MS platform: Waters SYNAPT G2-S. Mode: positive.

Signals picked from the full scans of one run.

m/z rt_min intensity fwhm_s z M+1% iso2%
337.088 4.72 1.0e3 12 - - -
705.378 4.72 9.2e2 14 1 37 -
110.071 4.72 7.8e2 15 - - -
355.262 4.72 7.1e2 17 1 29 -
327.010 4.72 6.8e2 14 - - -
163.968 4.72 5.5e2 15 - - -
158.117 4.72 5.4e2 8 - - -
143.030 4.72 4.9e2 17 - - -
138.055 4.72 4.8e2 10 - - -
240.122 4.72 4.5e2 8 - - -
212.103 4.72 4.0e2 9 - - -
272.134 4.74 6.7e2 4 - - -
164.070 4.74 4.6e2 11 - - -
141.065 4.74 3.8e2 17 - - -
148.097 4.74 3.7e2 7 - - -
228.145 4.76 9.0e2 4 - - -
113.023 4.76 5.3e2 11 - - -
373.270 4.76 4.8e2 7 - - -
156.076 4.76 4.3e2 12 - - -
142.034 4.76 4.0e2 11 - - -
124.024 4.78 1.9e3 20 - - -
376.042 4.78 1.4e3 6 - - -
158.092 4.78 7.9e2 8 - - -
200.010 4.78 6.4e2 5 - - -
256.069 4.78 4.8e2 14 - - -
427.134 4.78 4.8e2 8 - - -
413.122 4.78 4.0e2 5 - - -
213.123 4.78 3.9e2 8 - - -
125.026 4.78 3.7e2 19 - - -
293.062 4.79 1.6e3 10 - - -
139.049 4.79 6.4e2 4 - - -
240.094 4.81 5.9e2 5 - - -
148.003 4.81 3.9e2 8 - - -
382.050 4.83 1.9e3 6 - - -
226.044 4.83 1.5e3 4 - - -
185.959 4.83 1.5e3 6 - - -
360.068 4.83 1.4e3 5 - - -
219.034 4.83 1.1e3 6 - - -
184.036 4.83 1.0e3 5 - - -
324.019 4.83 5.1e2 5 - - -
203.052 4.83 4.9e2 9 - - -
595.971 4.84 1.8e3 10 1 24 -
329.006 4.84 1.6e3 6 - - -
398.984 4.84 1.2e3 6 - - -
739.017 4.84 1.1e3 14 - - -
384.063 4.84 1.1e3 5 - - -
366.974 4.84 8.5e2 6 - - -
814.049 4.84 7.8e2 15 - - -
575.012 4.84 7.8e2 13 - - -
508.989 4.84 7.8e2 16 - - -
246.094 4.84 6.4e2 8 - - -
218.087 4.84 6.1e2 5 - - -
532.980 4.84 5.4e2 7 - - -
171.014 4.84 5.3e2 16 - - -
842.491 4.84 5.3e2 8 - - -
494.013 4.84 4.3e2 14 - - -
357.951 4.84 3.7e2 5 - - -
324.040 4.87 8.8e2 6 - - -
726.997 4.87 8.7e2 5 - - -
808.998 4.87 7.7e2 5 - - -
652.051 4.87 7.2e2 4 - - -
567.001 4.87 3.8e2 14 - - -
664.996 4.87 3.8e2 12 - - -
793.508 4.89 1.6e3 5 - - -
835.012 4.89 1.0e3 6 - - -
160.034 4.89 1.0e3 6 - - -
253.983 4.89 6.0e2 5 - - -
500.990 4.89 4.9e2 8 - - -
554.969 4.89 4.3e2 8 - - -
490.960 4.89 3.8e2 9 - - -
720.010 4.91 1.7e3 8 - - -
718.974 4.91 1.1e3 10 2 51 -
759.980 4.91 8.8e2 10 2 65 -
810.002 4.91 7.0e2 9 - - -
828.994 4.91 4.1e2 17 - - -
761.514 4.92 1.3e3 6 - - -
841.979 4.92 1.1e3 10 - - -
636.971 4.92 1.0e3 10 - - -
428.187 4.92 1.0e3 8 - - -
450.168 4.92 9.0e2 5 - - -
830.997 4.92 5.8e2 13 - - -
720.513 4.92 5.3e2 7 - - -
718.155 4.92 4.0e2 4 - - -
677.974 4.94 1.3e3 10 1 35 -
844.518 4.94 1.0e3 6 - - -
800.977 4.94 8.5e2 9 2 56 -
830.983 4.94 5.9e2 9 - - -
545.016 4.94 5.4e2 5 - - -
678.475 4.94 5.0e2 9 2 91 -
838.033 4.94 4.8e2 11 2 91 -
596.470 4.94 4.3e2 7 - - -
736.963 4.94 3.9e2 13 - - -
839.550 4.94 3.7e2 9 - - -
813.995 4.96 1.1e3 9 2 57 -
759.972 4.96 8.3e2 11 2 68 -
690.990 4.96 8.3e2 6 - - -
731.993 4.96 8.3e2 10 2 53 -
195.023 4.96 8.1e2 6 - - -
847.031 4.96 7.0e2 5 - - -
527.014 4.96 5.9e2 13 - - -
760.966 4.96 4.7e2 12 - - -
313.023 4.96 4.1e2 14 - - -
608.985 4.96 4.0e2 9 - - -
773.491 4.96 3.9e2 7 - - -
456.963 4.98 1.4e3 7 - - -
772.991 4.98 9.4e2 11 - - -
404.030 4.98 8.2e2 7 - - -
486.034 4.98 8.1e2 13 - - -
732.042 4.98 6.8e2 13 - - -
838.021 4.98 6.6e2 11 2 65 -
299.070 4.98 6.5e2 3 - - -
649.988 4.98 5.8e2 6 - - -
845.999 4.98 5.0e2 5 - - -
567.987 4.98 4.9e2 4 - - -
789.991 4.98 4.5e2 11 - - -
813.014 4.98 4.0e2 13 - - -
707.992 4.98 3.7e2 5 - - -
134.018 4.99 1.6e3 8 - - -
602.036 4.99 1.5e3 4 - - -
174.013 4.99 1.2e3 4 - - -
338.017 4.99 1.1e3 5 - - -
356.028 4.99 1.0e3 5 - - -
195.994 4.99 1.0e3 4 - - -
262.077 4.99 9.8e2 6 - - -
219.034 4.99 9.2e2 10 - - -
584.025 4.99 8.8e2 4 - - -
748.028 4.99 8.8e2 5 - - -
274.026 4.99 8.5e2 4 - - -
423.031 4.99 8.2e2 13 - - -
821.021 4.99 7.9e2 12 - - -
837.004 4.99 7.6e2 6 - - -
277.998 4.99 7.6e2 4 - - -
531.982 4.99 6.8e2 13 - - -
568.033 4.99 6.6e2 5 - - -
848.039 4.99 6.4e2 4 - - -
650.041 4.99 6.3e2 11 1 46 -
590.988 4.99 6.2e2 14 - - -
818.961 4.99 5.8e2 5 - - -
797.025 4.99 5.3e2 11 - - -
834.036 4.99 5.2e2 5 - - -
411.008 4.99 5.1e2 15 - - -
532.977 4.99 4.5e2 9 - - -
281.007 4.99 4.4e2 6 - - -
597.082 4.99 3.9e2 10 - - -
247.003 5.01 1.5e3 8 1 26 22
233.062 5.01 1.3e3 5 - - -
374.961 5.01 1.2e3 8 - - -
247.091 5.01 1.1e3 10 - - -
184.037 5.01 8.8e2 9 - - -
185.028 5.01 8.8e2 6 - - -
657.016 5.01 7.5e2 13 - - -
365.045 5.01 7.3e2 8 - - -
263.073 5.01 6.0e2 9 - - -
351.075 5.01 5.6e2 14 - - -
159.997 5.01 5.5e2 6 - - -
603.010 5.01 5.4e2 4 - - -
248.096 5.01 4.4e2 13 - - -
849.022 5.01 4.2e2 5 - - -
814.038 5.01 4.0e2 13 - - -
330.007 5.01 3.9e2 10 - - -
344.983 5.03 1.7e3 11 - - -
120.966 5.03 1.3e3 8 - - -
331.038 5.03 1.1e3 4 - - -
269.071 5.03 1.1e3 11 - - -
248.148 5.03 1.1e3 6 - - -
360.067 5.03 1.0e3 11 1 23 -
192.998 5.03 9.3e2 6 - - -
262.980 5.03 9.2e2 11 - - -
180.990 5.03 7.4e2 5 - - -
339.089 5.03 5.8e2 11 - - -
692.999 5.03 4.9e2 4 - - -
343.062 5.03 4.8e2 6 - - -
433.141 5.03 4.8e2 8 - - -
240.094 5.03 4.6e2 7 - - -
199.007 5.03 4.5e2 7 - - -
718.943 5.03 4.5e2 5 - - -
546.954 5.03 4.5e2 5 - - -
331.123 5.03 4.1e2 5 - - -
357.004 5.03 4.0e2 6 - - -
300.945 5.03 3.8e2 6 - - -
239.000 5.04 7.2e2 6 - - -
508.984 5.04 6.9e2 6 - - -
158.018 5.04 6.2e2 10 - - -
218.050 5.04 5.9e2 11 - - -
237.033 5.04 5.1e2 7 - - -
364.988 5.04 4.3e2 5 - - -
255.135 5.06 4.3e2 8 - - -
315.103 5.08 1.7e3 11 1 13 -
190.045 5.08 4.4e2 13 - - -
361.365 5.10 1.3e3 50 1 18 -
411.160 5.10 1.1e3 10 - - -
337.088 5.10 8.4e2 8 - - -
261.123 5.10 6.8e2 11 - - -
331.077 5.10 6.7e2 6 - - -
174.087 5.10 6.6e2 30 - - -
144.927 5.10 5.8e2 9 - - -
227.127 5.10 5.2e2 5 - - -
166.084 5.10 5.0e2 10 - - -
370.046 5.10 4.8e2 15 - - -
136.940 5.10 4.6e2 10 - - -
383.094 5.10 4.5e2 8 - - -
114.055 5.10 4.5e2 15 - - -
267.057 5.10 4.2e2 10 - - -
209.117 5.10 4.0e2 5 - - -
293.062 5.11 1.4e3 8 - - -
251.136 5.11 1.1e3 13 - - -
325.138 5.11 9.3e2 7 - - -
263.136 5.11 7.5e2 8 - - -
226.114 5.11 6.5e2 8 - - -
307.099 5.11 5.4e2 17 - - -
245.074 5.11 5.2e2 13 - - -
427.135 5.11 4.0e2 5 - - -
144.047 5.14 1.1e3 9 - - -
258.132 5.14 5.3e2 9 - - -
226.117 5.14 4.5e2 6 - - -
267.142 5.14 3.8e2 7 - - -
266.174 5.14 3.7e2 7 - - -
363.007 5.16 1.9e3 6 1 16 -
303.070 5.16 1.3e3 6 - - -
149.020 5.16 1.3e3 7 - - -
124.024 5.16 1.2e3 37 - - -
223.055 5.16 9.5e2 6 - - -
305.300 5.16 9.2e2 12 - - -
267.111 5.16 5.8e2 8 - - -
373.272 5.16 5.0e2 8 - - -
593.327 5.16 4.6e2 6 1 27 -
355.262 5.18 1.2e3 6 - - -
201.073 5.18 9.5e2 7 - - -
309.094 5.18 6.3e2 9 - - -
216.032 5.19 5.8e2 5 - - -
262.037 5.19 5.1e2 5 - - -
305.109 5.19 4.6e2 10 - - -
303.191 5.19 3.8e2 6 - - -
181.037 5.21 1.1e3 12 - - -
157.060 5.21 7.2e2 6 - - -
239.138 5.21 6.4e2 13 - - -
270.156 5.21 6.1e2 8 - - -
186.087 5.21 5.8e2 5 - - -
132.102 5.23 7.6e2 6 - - -
203.019 5.23 6.7e2 12 - - -
134.096 5.23 4.1e2 13 - - -
285.154 5.24 1.4e3 7 - - -
458.469 5.24 5.3e2 20 - - -
245.147 5.24 3.8e2 16 - - -
141.065 5.26 6.7e2 7 - - -
255.134 5.28 9.4e2 8 - - -
290.123 5.28 6.0e2 23 - - -
254.110 5.28 5.3e2 9 - - -
333.142 5.28 4.6e2 8 - - -
100.075 5.28 3.8e2 21 - - -
146.081 5.30 5.9e2 12 - - -
269.110 5.30 5.3e2 5 - - -
240.123 5.31 1.9e3 5 - - -
146.117 5.31 8.0e2 7 - - -
279.171 5.31 7.4e2 5 - - -
233.050 5.33 1.4e3 7 - - -
705.379 5.33 9.4e2 6 1 59 -
194.042 5.33 4.9e2 5 - - -
130.050 5.35 1.9e3 6 - - -
249.024 5.35 8.2e2 6 - - -
294.181 5.35 5.2e2 16 - - -
227.044 5.35 4.4e2 4 - - -
242.102 5.35 4.2e2 7 - - -
221.128 5.36 1.2e3 10 - - -
224.091 5.38 4.2e2 11 - - -
152.056 5.41 1.0e3 11 - - -
156.076 5.41 8.0e2 8 - - -
120.011 5.41 5.1e2 7 - - -
110.071 5.43 1.6e3 5 - - -
152.082 5.43 1.1e3 5 1 11 -
279.170 5.43 9.7e2 13 - - -
342.054 5.43 5.4e2 8 - - -
269.123 5.43 4.5e2 14 - - -
225.072 5.43 4.1e2 8 - - -
180.077 5.43 4.0e2 8 - - -
325.089 5.43 3.7e2 18 - - -
153.041 5.44 1.1e3 4 - - -
136.014 5.44 4.8e2 4 - - -
125.071 5.44 4.2e2 8 - - -
126.022 5.44 3.9e2 16 - - -
155.081 5.46 1.0e3 20 - - -
209.128 5.46 1.0e3 20 1 16 -
238.075 5.46 6.4e2 5 - - -
320.138 5.46 5.4e2 6 - - -
346.054 5.46 4.4e2 12 - - -
158.118 5.48 4.4e2 32 - - -
461.258 5.48 3.6e2 7 - - -
290.151 5.50 8.1e2 8 1 31 -
282.180 5.50 7.3e2 15 - - -
227.089 5.50 6.0e2 6 - - -
104.070 5.50 5.6e2 5 - - -
200.103 5.50 4.0e2 6 - - -
413.123 5.51 6.4e2 4 - - -
281.099 5.51 5.1e2 8 - - -
252.159 5.51 4.8e2 11 - - -
335.094 5.51 4.6e2 12 - - -
227.139 5.51 4.3e2 18 - - -
309.098 5.51 4.1e2 15 - - -
143.031 5.51 3.8e2 7 - - -
303.109 5.51 3.7e2 21 - - -
448.095 5.53 1.2e3 11 1 24 -
280.165 5.53 7.5e2 20 1 23 -
195.113 5.53 5.4e2 8 - - -
214.129 5.53 4.4e2 6 - - -
196.097 5.53 4.4e2 16 - - -
168.066 5.53 4.3e2 12 - - -
126.055 5.53 4.0e2 9 - - -
360.068 5.55 1.9e3 5 1 24 -
184.037 5.55 1.6e3 6 1 10 -
190.118 5.55 1.2e3 14 - - -
376.042 5.55 1.1e3 6 - - -
271.060 5.55 1.1e3 11 1 17 -
189.087 5.55 7.5e2 25 - - -
200.010 5.55 5.4e2 6 - - -
197.054 5.55 5.2e2 3 - - -
448.089 5.55 5.2e2 10 - - -
382.049 5.55 4.6e2 8 - - -
267.134 5.55 4.3e2 11 - - -
159.029 5.55 4.1e2 6 - - -
256.069 5.55 3.8e2 9 - - -
240.095 5.56 1.2e3 7 - - -
219.035 5.56 3.6e2 9 - - -
245.150 5.58 4.5e2 7 - - -
167.070 5.60 4.9e2 11 - - -
283.139 5.62 1.1e3 33 1 15 -
113.023 5.62 9.4e2 5 - - -
203.139 5.62 6.0e2 13 - - -
311.035 5.62 4.8e2 8 - - -
253.129 5.63 4.8e2 8 - - -
166.097 5.63 4.7e2 8 - - -
293.122 5.65 1.1e3 7 - - -
309.095 5.65 8.6e2 6 - - -
155.082 5.65 8.5e2 6 - - -
154.058 5.65 6.0e2 16 - - -
229.128 5.65 4.2e2 7 - - -
143.118 5.65 4.2e2 12 - - -
279.092 5.68 4.7e2 42 - - -
261.124 5.70 7.2e2 8 - - -
334.175 5.71 1.0e3 7 1 20 -
275.160 5.71 8.9e2 6 - - -
170.033 5.73 5.4e2 20 - - -
134.096 5.75 4.0e2 6 - - -
343.062 5.75 3.7e2 6 - - -
241.129 5.76 9.7e2 21 1 19 -
239.139 5.76 5.8e2 6 - - -
592.292 5.76 4.0e2 4 1 47 -
264.148 5.76 3.7e2 13 - - -
104.042 5.78 6.3e2 22 - - -
257.081 5.78 3.8e2 12 - - -
168.051 5.83 1.4e3 17 1 9 -
265.154 5.83 1.3e3 14 - - -
317.081 5.83 5.0e2 15 - - -
212.034 5.83 4.8e2 12 - - -
592.297 5.85 6.8e2 14 - - -
319.125 5.85 6.5e2 8 - - -
298.091 5.85 5.4e2 12 - - -
323.218 5.85 5.0e2 6 - - -
346.053 5.85 4.5e2 6 - - -
196.057 5.87 8.2e2 21 - - -
525.286 5.87 7.5e2 4 - - -
133.073 5.87 4.8e2 20 - - -
114.066 5.88 1.1e3 20 - - -
152.057 5.88 7.7e2 5 - - -
115.050 5.88 6.9e2 6 - - -
525.281 5.88 6.9e2 6 - - -
136.048 5.90 1.1e3 21 - - -
154.134 5.90 5.1e2 20 - - -
264.159 5.95 7.5e2 5 - - -
198.124 5.95 6.4e2 9 - - -
281.099 5.95 4.5e2 8 - - -
256.137 5.95 4.0e2 5 - - -
132.102 5.95 3.8e2 8 - - -
271.060 5.96 1.1e3 6 1 24 -
244.128 5.96 8.8e2 6 - - -
152.071 5.96 8.6e2 7 - - -
310.177 5.96 7.4e2 9 - - -
514.536 5.96 5.6e2 9 - - -
335.108 5.98 1.5e3 7 - - -
168.066 5.98 7.8e2 5 - - -
316.211 5.98 5.9e2 8 - - -
281.113 5.98 4.1e2 9 - - -
338.085 6.00 4.6e2 14 - - -
143.082 6.00 4.1e2 12 - - -
266.150 6.02 1.0e3 6 - - -
383.080 6.02 5.6e2 9 - - -
192.123 6.02 5.3e2 10 - - -
313.121 6.02 5.0e2 5 - - -
238.145 6.02 4.1e2 18 - - -
295.164 6.03 9.2e2 7 - - -
243.066 6.03 3.9e2 7 - - -
322.144 6.03 3.8e2 5 - - -
173.092 6.05 9.6e2 11 - - -
243.147 6.05 4.8e2 8 - - -
157.099 6.05 3.8e2 10 - - -
307.078 6.07 6.9e2 10 - - -
159.077 6.07 6.2e2 7 - - -
283.140 6.07 5.6e2 7 - - -
212.092 6.07 4.4e2 11 - - -
101.035 6.07 4.0e2 6 - - -
156.102 6.08 1.4e3 9 1 13 -
